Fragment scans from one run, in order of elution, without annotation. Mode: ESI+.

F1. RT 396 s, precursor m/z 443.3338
120.0600 / 8%
143.0726 / 6%
196.1296 / 3%
214.1176 / 3%
233.1584 / 3%
239.0927 / 5%
243.0987 / 5%
245.2261 / 3%
253.1960 / 4%
272.1251 / 3%
323.2890 / 1%
350.7111 / 1%
363.3113 / 3%
384.1132 / 5%
408.3309 / 1%
437.2781 / 3%
443.3351 / 100%

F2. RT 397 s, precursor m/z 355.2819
107.9643 / 9%
113.0792 / 11%
139.1134 / 17%
228.1291 / 8%
331.3072 / 8%
335.1879 / 8%
335.2855 / 3%
349.3181 / 13%
352.3619 / 3%
353.3041 / 10%
355.2828 / 100%

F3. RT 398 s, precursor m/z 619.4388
140.0653 / 2%
161.1339 / 3%
173.1315 / 3%
230.1512 / 3%
279.1700 / 4%
287.9474 / 3%
289.1355 / 2%
307.1438 / 3%
311.1854 / 3%
319.2474 / 2%
321.2087 / 2%
335.2449 / 2%
431.2688 / 2%
437.2192 / 3%
445.2974 / 3%
494.0309 / 3%
617.3828 / 3%
619.4372 / 100%

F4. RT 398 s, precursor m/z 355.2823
95.0850 / 6%
243.7693 / 3%
314.3073 / 7%
315.1942 / 3%
319.3104 / 6%
331.2997 / 11%
332.3043 / 6%
333.2932 / 3%
334.8935 / 3%
335.2200 / 4%
355.2835 / 100%

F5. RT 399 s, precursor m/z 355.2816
111.1190 / 4%
117.0731 / 7%
189.1352 / 3%
211.0652 / 2%
219.1858 / 4%
249.8870 / 2%
297.2416 / 3%
303.0610 / 3%
331.3086 / 12%
355.2847 / 100%

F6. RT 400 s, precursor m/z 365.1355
175.1528 / 5%
203.0579 / 11%
235.1364 / 5%
249.1406 / 8%
268.0782 / 6%
307.8367 / 3%
318.2042 / 9%
331.2632 / 13%
333.9690 / 3%
345.2426 / 4%
354.7450 / 3%
363.2538 / 6%
365.1362 / 100%

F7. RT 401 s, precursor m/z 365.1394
97.0976 / 6%
163.1184 / 8%
181.0808 / 8%
196.8725 / 3%
281.0940 / 5%
285.1162 / 12%
311.1663 / 8%
329.1913 / 2%
347.2899 / 9%
363.1685 / 7%
363.2182 / 13%
363.2556 / 4%
363.3118 / 7%
365.1366 / 100%

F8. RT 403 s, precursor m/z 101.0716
97.1813 / 10%
101.0703 / 100%

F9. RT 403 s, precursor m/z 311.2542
117.0900 / 100%
135.0779 / 18%
139.0820 / 61%
237.1234 / 66%
265.2544 / 56%
268.0792 / 29%
268.1623 / 58%
275.2039 / 43%
292.2739 / 36%
294.2166 / 56%
309.2032 / 58%

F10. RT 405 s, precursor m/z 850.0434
248.9161 / 8%
261.1524 / 7%
268.9243 / 7%
283.2042 / 6%
309.1684 / 6%
429.9987 / 5%
431.9535 / 6%
449.9674 / 8%
543.9585 / 8%
563.9609 / 6%
589.4885 / 6%
675.9818 / 14%
677.0211 / 6%
790.9773 / 6%
808.0005 / 100%
809.0027 / 22%
811.0122 / 5%
850.0495 / 35%

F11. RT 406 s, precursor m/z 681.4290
93.0678 / 4%
184.0703 / 3%
251.1320 / 2%
259.9231 / 3%
303.1996 / 3%
325.1997 / 3%
337.2697 / 3%
472.2886 / 2%
493.3313 / 10%
495.3309 / 3%
538.2850 / 3%
597.9481 / 3%
625.3562 / 3%
652.4586 / 3%
661.4285 / 4%
679.4117 / 8%
679.4593 / 6%
681.4340 / 100%

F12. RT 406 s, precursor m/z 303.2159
89.0230 / 18%
123.1092 / 10%
131.0717 / 8%
145.0830 / 100%
189.0013 / 9%
199.7686 / 3%
199.9921 / 8%
201.1466 / 15%
217.1962 / 10%
219.1556 / 8%
221.1531 / 9%
249.2046 / 3%
303.2183 / 8%

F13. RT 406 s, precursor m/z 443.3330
147.1261 / 5%
179.0649 / 7%
259.0314 / 10%
277.0609 / 5%
289.1118 / 4%
308.2352 / 5%
333.1006 / 4%
334.1103 / 6%
343.1628 / 18%
344.1505 / 5%
381.2136 / 5%
383.2551 / 4%
384.0395 / 4%
389.1656 / 25%
390.1696 / 11%
409.2852 / 4%
441.2682 / 5%
443.3311 / 100%

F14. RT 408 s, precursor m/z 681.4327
158.1013 / 4%
167.1418 / 3%
179.0764 / 5%
211.1691 / 4%
229.0578 / 4%
275.1719 / 4%
295.2230 / 4%
352.1867 / 4%
353.2296 / 3%
368.1249 / 3%
445.2279 / 8%
475.2699 / 3%
493.3295 / 11%
501.3508 / 5%
513.3435 / 4%
679.4157 / 8%
679.4657 / 6%
681.4332 / 100%

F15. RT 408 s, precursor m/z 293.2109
141.0501 / 11%
151.1052 / 11%
173.1332 / 12%
183.1036 / 13%
211.1004 / 16%
211.2126 / 16%
229.1993 / 10%
233.0824 / 12%
241.1621 / 11%
293.2108 / 100%

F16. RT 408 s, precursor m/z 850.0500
149.1439 / 7%
248.9146 / 8%
257.1496 / 8%
299.9253 / 10%
332.9805 / 14%
392.9268 / 7%
395.2002 / 11%
451.9386 / 10%
471.9753 / 11%
472.9507 / 8%
523.9294 / 7%
675.9717 / 9%
715.4233 / 7%
807.9868 / 100%
809.0169 / 15%
815.4161 / 8%
847.4625 / 12%
847.5301 / 10%

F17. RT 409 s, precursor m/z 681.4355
151.1072 / 2%
158.1202 / 2%
173.1298 / 2%
212.0898 / 2%
285.1641 / 2%
313.2723 / 2%
317.9351 / 2%
350.2110 / 3%
365.1374 / 2%
385.2360 / 2%
427.1743 / 2%
493.3167 / 6%
663.4175 / 3%
664.4130 / 3%
665.4322 / 3%
679.4140 / 4%
679.4850 / 6%
681.4301 / 100%

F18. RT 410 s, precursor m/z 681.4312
111.0813 / 3%
123.1224 / 4%
205.0870 / 4%
249.1269 / 4%
307.1931 / 3%
337.0965 / 8%
365.1283 / 4%
425.9155 / 3%
453.2732 / 3%
489.3680 / 3%
493.3217 / 4%
579.3379 / 3%
663.4052 / 6%
666.4083 / 3%
678.4075 / 3%
678.4863 / 5%
679.4341 / 12%
681.4285 / 100%

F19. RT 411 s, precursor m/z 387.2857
98.9822 / 14%
116.9917 / 13%
159.1144 / 11%
165.1240 / 11%
171.1003 / 6%
175.1430 / 3%
255.1185 / 3%
294.2139 / 11%
326.1714 / 14%
329.1213 / 10%
345.2355 / 8%
353.2704 / 8%
368.2955 / 11%
369.2854 / 21%
369.3192 / 9%
385.2535 / 12%
385.3022 / 11%
387.2834 / 100%

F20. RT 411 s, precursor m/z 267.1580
109.1034 / 26%
149.1302 / 14%
209.1229 / 16%
229.9015 / 7%
239.1439 / 27%
252.7266 / 4%
265.1345 / 19%
267.1552 / 100%

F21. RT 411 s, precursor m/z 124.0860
123.0826 / 14%
123.1228 / 8%
123.9654 / 13%
124.0413 / 9%
124.0874 / 100%

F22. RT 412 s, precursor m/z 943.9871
179.0708 / 28%
224.1725 / 14%
337.0992 / 15%
340.1866 / 13%
347.0777 / 14%
369.2642 / 14%
377.2337 / 13%
471.3673 / 26%
481.2958 / 16%
487.3619 / 13%
501.3701 / 12%
503.3268 / 19%
549.1016 / 14%
603.3644 / 12%
715.4039 / 12%
730.4358 / 17%
941.5276 / 16%
943.9874 / 100%

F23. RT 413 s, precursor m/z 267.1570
83.0828 / 14%
97.0668 / 18%
107.1080 / 4%
171.1216 / 15%
231.1104 / 4%
251.1955 / 8%
256.0883 / 4%
265.1363 / 9%
267.1581 / 100%

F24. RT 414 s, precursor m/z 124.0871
121.9703 / 5%
124.0873 / 100%

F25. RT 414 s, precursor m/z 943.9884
195.0999 / 63%
225.1150 / 70%
231.1241 / 67%
238.0516 / 91%
259.1655 / 64%
306.1306 / 65%
331.1662 / 69%
341.2127 / 76%
366.2337 / 100%
441.3226 / 72%
467.2475 / 62%
481.2015 / 95%
542.3211 / 70%
634.3885 / 70%
709.4537 / 62%
790.5682 / 74%
926.6216 / 62%
939.5175 / 65%

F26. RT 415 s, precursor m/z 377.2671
133.0969 / 14%
162.0162 / 13%
167.0364 / 23%
190.8427 / 6%
195.1265 / 11%
220.1815 / 25%
227.1639 / 13%
233.0793 / 16%
235.2084 / 17%
310.2767 / 6%
319.1804 / 18%
347.2987 / 5%
352.3736 / 6%
375.2583 / 22%
377.2676 / 100%

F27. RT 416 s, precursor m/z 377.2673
103.0791 / 12%
113.1357 / 6%
149.0583 / 5%
171.0987 / 10%
181.0983 / 3%
186.1129 / 9%
195.1218 / 8%
229.0335 / 7%
261.1116 / 11%
315.2929 / 4%
319.2159 / 6%
377.2617 / 100%

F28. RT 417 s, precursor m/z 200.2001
95.4626 / 7%
200.2007 / 100%

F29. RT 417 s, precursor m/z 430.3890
99.9618 / 6%
123.0397 / 11%
159.1140 / 9%
163.1124 / 8%
255.2023 / 10%
285.2255 / 7%
295.2321 / 8%
311.2918 / 47%
312.3132 / 9%
320.3162 / 7%
343.2552 / 8%
349.2336 / 6%
394.3522 / 7%
412.3138 / 10%
413.3361 / 6%
413.3815 / 13%
428.3087 / 12%
430.3934 / 100%

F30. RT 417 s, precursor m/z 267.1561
125.0900 / 10%
165.1248 / 17%
209.0828 / 22%
231.1428 / 14%
233.1234 / 24%
233.2213 / 23%
235.1297 / 15%
249.2111 / 26%
251.1995 / 21%
267.1547 / 100%

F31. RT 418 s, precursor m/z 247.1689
80.9461 / 15%
124.0866 / 100%
125.0887 / 17%
157.8145 / 4%
187.0979 / 6%
189.1583 / 12%
206.1428 / 10%
207.0890 / 8%
247.1683 / 81%

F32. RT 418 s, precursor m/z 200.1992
200.0630 / 8%
200.2013 / 100%
200.3888 / 4%

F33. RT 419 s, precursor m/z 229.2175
103.0746 / 13%
129.9686 / 6%
139.1116 / 3%
146.8722 / 4%
159.1320 / 13%
163.9376 / 9%
173.0820 / 4%
189.1099 / 12%
197.1217 / 15%
211.0897 / 10%
229.2159 / 100%

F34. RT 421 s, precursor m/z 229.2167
85.0674 / 3%
90.9770 / 3%
97.1008 / 3%
109.1017 / 3%
115.1124 / 3%
117.0870 / 3%
119.9694 / 3%
132.1089 / 2%
149.1302 / 3%
153.1281 / 1%
167.1389 / 3%
186.1890 / 2%
209.1937 / 2%
229.2190 / 100%

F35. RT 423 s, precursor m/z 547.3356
132.0633 / 22%
259.1662 / 20%
263.0458 / 44%
280.1429 / 18%
319.1095 / 30%
375.1691 / 100%
376.1794 / 52%
385.2966 / 18%
389.8918 / 18%
431.2332 / 35%
439.3626 / 21%
456.2728 / 19%
487.2994 / 70%
488.3085 / 71%
509.2818 / 70%
528.2903 / 18%
545.3519 / 47%
545.4122 / 38%

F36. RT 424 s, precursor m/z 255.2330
89.0620 / 77%
165.1627 / 17%
182.1626 / 84%
196.1033 / 47%
219.2102 / 100%
233.2064 / 95%
237.2240 / 58%
238.2212 / 64%

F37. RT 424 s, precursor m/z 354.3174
101.0663 / 8%
113.0714 / 26%
117.0724 / 45%
167.0714 / 46%
167.1851 / 38%
175.0834 / 31%
261.2135 / 32%
294.1981 / 21%
299.1005 / 34%
313.2975 / 100%
314.2933 / 34%
331.3089 / 48%
332.3280 / 21%
335.3408 / 17%
337.1971 / 35%
347.1552 / 31%
354.3214 / 96%

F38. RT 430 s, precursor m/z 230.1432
169.1602 / 84%
228.2196 / 100%

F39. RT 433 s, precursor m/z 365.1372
97.0667 / 6%
99.0415 / 8%
179.1419 / 12%
197.1198 / 2%
232.1207 / 11%
249.1900 / 10%
305.2533 / 8%
313.1041 / 11%
347.1804 / 10%
363.1992 / 6%
363.2382 / 8%
365.1407 / 100%

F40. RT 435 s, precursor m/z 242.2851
85.1028 / 12%
89.0999 / 4%
97.0919 / 7%
109.1000 / 6%
153.0902 / 4%
157.1299 / 1%
200.1925 / 2%
223.2086 / 3%
239.9250 / 2%
242.2872 / 100%

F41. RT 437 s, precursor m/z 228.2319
99.0443 / 9%
109.0942 / 10%
145.9563 / 8%
151.0972 / 5%
180.1401 / 2%
187.1707 / 6%
195.1183 / 3%
210.2157 / 6%
228.2309 / 100%

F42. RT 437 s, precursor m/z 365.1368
99.0466 / 9%
107.0679 / 9%
142.8575 / 3%
145.0997 / 7%
243.1009 / 9%
307.2955 / 5%
347.2190 / 4%
348.3797 / 3%
349.3093 / 8%
363.1509 / 8%
365.1330 / 100%

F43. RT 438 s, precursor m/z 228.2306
127.1103 / 3%
164.9252 / 4%
167.1759 / 1%
191.1760 / 3%
209.1872 / 3%
211.1342 / 3%
228.2332 / 100%

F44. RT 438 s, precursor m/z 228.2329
123.0783 / 3%
152.1132 / 5%
163.1174 / 3%
171.1325 / 2%
214.1345 / 4%
228.2300 / 100%

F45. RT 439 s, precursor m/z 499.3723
135.0773 / 10%
149.1356 / 12%
176.1396 / 9%
196.8600 / 8%
200.1283 / 9%
201.1787 / 9%
249.1588 / 7%
297.2554 / 10%
303.0891 / 12%
320.2187 / 7%
366.2300 / 9%
401.9794 / 7%
460.2162 / 8%
461.3841 / 7%
476.3987 / 8%
496.5359 / 7%
497.3600 / 23%
499.3757 / 100%

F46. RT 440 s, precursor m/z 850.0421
222.9547 / 5%
227.1329 / 6%
236.9582 / 7%
256.9710 / 7%
355.2255 / 5%
359.1825 / 6%
359.9489 / 19%
362.9249 / 5%
395.2664 / 5%
431.9439 / 7%
541.4052 / 6%
549.3322 / 6%
573.3693 / 7%
675.9835 / 18%
695.9713 / 5%
807.9973 / 100%
809.0080 / 17%
850.0404 / 24%

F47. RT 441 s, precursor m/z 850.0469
83.0474 / 7%
173.9857 / 6%
230.9254 / 5%
249.1149 / 7%
388.9915 / 5%
431.9389 / 7%
524.9689 / 6%
630.4171 / 5%
648.4434 / 5%
675.9754 / 10%
695.9964 / 7%
808.0068 / 100%
809.0027 / 28%
810.0156 / 8%
847.4827 / 6%
847.5759 / 6%
848.5233 / 7%
850.0487 / 58%

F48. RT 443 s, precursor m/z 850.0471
151.1461 / 10%
197.1247 / 6%
221.9563 / 7%
245.9393 / 9%
246.9188 / 10%
271.1267 / 7%
317.9417 / 7%
319.9448 / 18%
368.9861 / 6%
435.1936 / 7%
543.9627 / 10%
557.4458 / 8%
675.9713 / 14%
807.9966 / 100%
809.0149 / 21%
832.6594 / 6%
847.5482 / 10%
848.5051 / 7%

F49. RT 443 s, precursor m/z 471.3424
95.0849 / 16%
155.0898 / 14%
169.1191 / 10%
177.1072 / 11%
177.1524 / 16%
203.1817 / 11%
282.2495 / 16%
306.1678 / 10%
327.1689 / 10%
327.2878 / 14%
328.2827 / 14%
368.3475 / 15%
393.2999 / 10%
431.2729 / 13%
437.3697 / 9%
469.3158 / 30%
469.3622 / 36%
471.3406 / 100%

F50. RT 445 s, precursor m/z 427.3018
425.2857 / 100%
427.2977 / 15%

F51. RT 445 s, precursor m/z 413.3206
109.1066 / 8%
189.9990 / 8%
199.1373 / 3%
237.1861 / 5%
263.1029 / 6%
290.1773 / 4%
299.2583 / 5%
309.2177 / 5%
326.2712 / 6%
393.3268 / 4%
411.0878 / 4%
411.1516 / 10%
411.3094 / 1%
413.3224 / 100%

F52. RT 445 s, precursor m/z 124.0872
102.9571 / 2%
124.0875 / 100%

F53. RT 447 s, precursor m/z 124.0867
123.0752 / 3%
123.1196 / 7%
123.9631 / 16%
124.0362 / 14%
124.0870 / 100%

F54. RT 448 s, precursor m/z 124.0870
97.0792 / 3%
124.0877 / 100%

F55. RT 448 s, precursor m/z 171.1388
111.0830 / 5%
171.1391 / 100%

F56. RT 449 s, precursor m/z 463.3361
149.1285 / 18%
159.1215 / 26%
171.1375 / 100%
173.1291 / 11%
180.0712 / 17%
188.1586 / 19%
195.1763 / 20%
198.0864 / 13%
227.1321 / 18%
268.1319 / 23%
284.1803 / 15%
291.1917 / 19%
349.2114 / 15%
362.2171 / 16%
364.2424 / 12%
404.2970 / 14%
461.2909 / 13%
461.3645 / 20%

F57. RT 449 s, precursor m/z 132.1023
86.0597 / 29%
86.0962 / 33%
93.9113 / 8%
123.9690 / 29%
132.1054 / 100%

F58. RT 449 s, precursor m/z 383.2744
80.9441 / 14%
83.0463 / 13%
87.0443 / 22%
101.0623 / 16%
147.0790 / 13%
167.1022 / 3%
179.1800 / 14%
184.9591 / 5%
213.1343 / 16%
237.0250 / 15%
257.1500 / 5%
259.2281 / 13%
313.2493 / 14%
329.2056 / 12%
381.2617 / 20%
381.2853 / 13%
381.3307 / 7%
383.2771 / 100%

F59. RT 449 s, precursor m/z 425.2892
101.0685 / 2%
160.9836 / 1%
163.1467 / 2%
181.0883 / 1%
227.1885 / 2%
230.2001 / 2%
261.1456 / 2%
291.1584 / 2%
326.3103 / 1%
349.2986 / 2%
378.3182 / 2%
384.2301 / 1%
408.3704 / 2%
409.3300 / 1%
409.3627 / 2%
423.2242 / 2%
423.3068 / 3%
425.2896 / 100%

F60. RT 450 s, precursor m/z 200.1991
111.0846 / 15%
123.0800 / 19%
157.1013 / 15%
163.1498 / 13%
200.1995 / 100%

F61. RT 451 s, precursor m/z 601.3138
109.1030 / 5%
121.1038 / 5%
169.0696 / 5%
170.1136 / 4%
203.1407 / 5%
213.1086 / 6%
250.1580 / 4%
279.1548 / 4%
291.1175 / 5%
315.0955 / 21%
353.0693 / 5%
369.1052 / 6%
371.1003 / 5%
443.1750 / 5%
499.2466 / 5%
545.2462 / 8%
599.4554 / 6%
601.3110 / 100%

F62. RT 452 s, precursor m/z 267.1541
135.1195 / 59%
165.1301 / 40%
207.0429 / 19%
207.1313 / 31%
207.2096 / 24%
218.1221 / 48%
227.1589 / 100%
228.2343 / 41%
249.1499 / 55%
251.2036 / 48%

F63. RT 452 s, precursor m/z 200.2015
199.0993 / 17%
200.1305 / 13%
200.1997 / 100%

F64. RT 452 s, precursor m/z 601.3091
80.9429 / 11%
95.0835 / 13%
109.1024 / 18%
140.0688 / 14%
175.1446 / 16%
182.1009 / 15%
213.0301 / 16%
233.9128 / 14%
304.9894 / 14%
313.2022 / 10%
315.0974 / 16%
337.1006 / 13%
445.1848 / 10%
499.2426 / 10%
527.2258 / 19%
583.3777 / 11%
599.5645 / 10%
601.3029 / 100%

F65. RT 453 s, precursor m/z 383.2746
93.0689 / 16%
128.0850 / 7%
187.0302 / 12%
189.1080 / 8%
291.2650 / 11%
293.1998 / 10%
299.2561 / 9%
339.3452 / 11%
363.1223 / 4%
365.2999 / 11%
374.2284 / 13%
381.1824 / 16%
381.3483 / 16%
383.2749 / 100%

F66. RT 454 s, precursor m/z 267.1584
209.0774 / 12%
209.1069 / 17%
221.1882 / 10%
223.1345 / 12%
231.2078 / 9%
239.1492 / 17%
267.1596 / 100%

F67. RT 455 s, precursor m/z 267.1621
123.1162 / 100%
149.0620 / 68%
249.1365 / 23%
249.2187 / 88%

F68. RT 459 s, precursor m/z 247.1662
124.0881 / 100%
125.0961 / 15%
145.9629 / 3%
148.0860 / 13%
189.1056 / 8%
206.1331 / 8%
247.1633 / 60%

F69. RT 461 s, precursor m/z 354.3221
99.0643 / 28%
113.0816 / 6%
117.0705 / 28%
129.0747 / 24%
228.2403 / 28%
230.1442 / 43%
293.1721 / 22%
296.3034 / 26%
313.2873 / 49%
331.3041 / 100%
349.3062 / 19%
352.2144 / 18%

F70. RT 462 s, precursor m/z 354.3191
85.0997 / 17%
125.1266 / 24%
179.1062 / 12%
221.1894 / 18%
239.2316 / 19%
275.2377 / 28%
291.3109 / 17%
295.2895 / 34%
296.1507 / 22%
301.2702 / 16%
312.8485 / 21%
331.2978 / 100%
332.3107 / 22%
333.1682 / 13%
333.3008 / 39%
335.2091 / 14%
352.2149 / 14%
354.3191 / 70%

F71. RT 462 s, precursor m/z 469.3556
97.0640 / 30%
111.0791 / 62%
175.0966 / 25%
181.0770 / 24%
226.9578 / 20%
232.0847 / 30%
239.1470 / 38%
239.2437 / 37%
343.1099 / 28%
353.2816 / 31%
411.3354 / 17%
417.3109 / 20%
433.2518 / 18%
433.3290 / 17%
466.3513 / 20%
467.2041 / 36%
467.3313 / 20%
469.3521 / 100%

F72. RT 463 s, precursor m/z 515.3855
127.0694 / 9%
165.1309 / 14%
175.0936 / 12%
177.1618 / 7%
181.0877 / 13%
195.0998 / 12%
204.1351 / 14%
223.1198 / 9%
227.1262 / 9%
247.2467 / 9%
301.1751 / 13%
314.2597 / 11%
319.2136 / 10%
372.2658 / 12%
425.3762 / 6%
473.1463 / 11%
513.3566 / 14%
515.3917 / 100%

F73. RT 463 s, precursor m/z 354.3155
97.1026 / 22%
113.0774 / 24%
155.1342 / 26%
159.1161 / 27%
183.1368 / 6%
185.1401 / 15%
230.1318 / 18%
255.2337 / 17%
307.1092 / 23%
311.2787 / 9%
313.2950 / 49%
314.2903 / 14%
331.2982 / 46%
332.3014 / 18%
333.3090 / 14%
334.3402 / 5%
354.3176 / 100%

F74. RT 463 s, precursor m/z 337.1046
147.1256 / 6%
159.1189 / 9%
205.0612 / 8%
240.2364 / 5%
266.0623 / 7%
301.2875 / 3%
321.2967 / 8%
335.1358 / 5%
335.1734 / 5%
335.2368 / 6%
337.1022 / 100%

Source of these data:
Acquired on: maXis
Run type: blank
Project: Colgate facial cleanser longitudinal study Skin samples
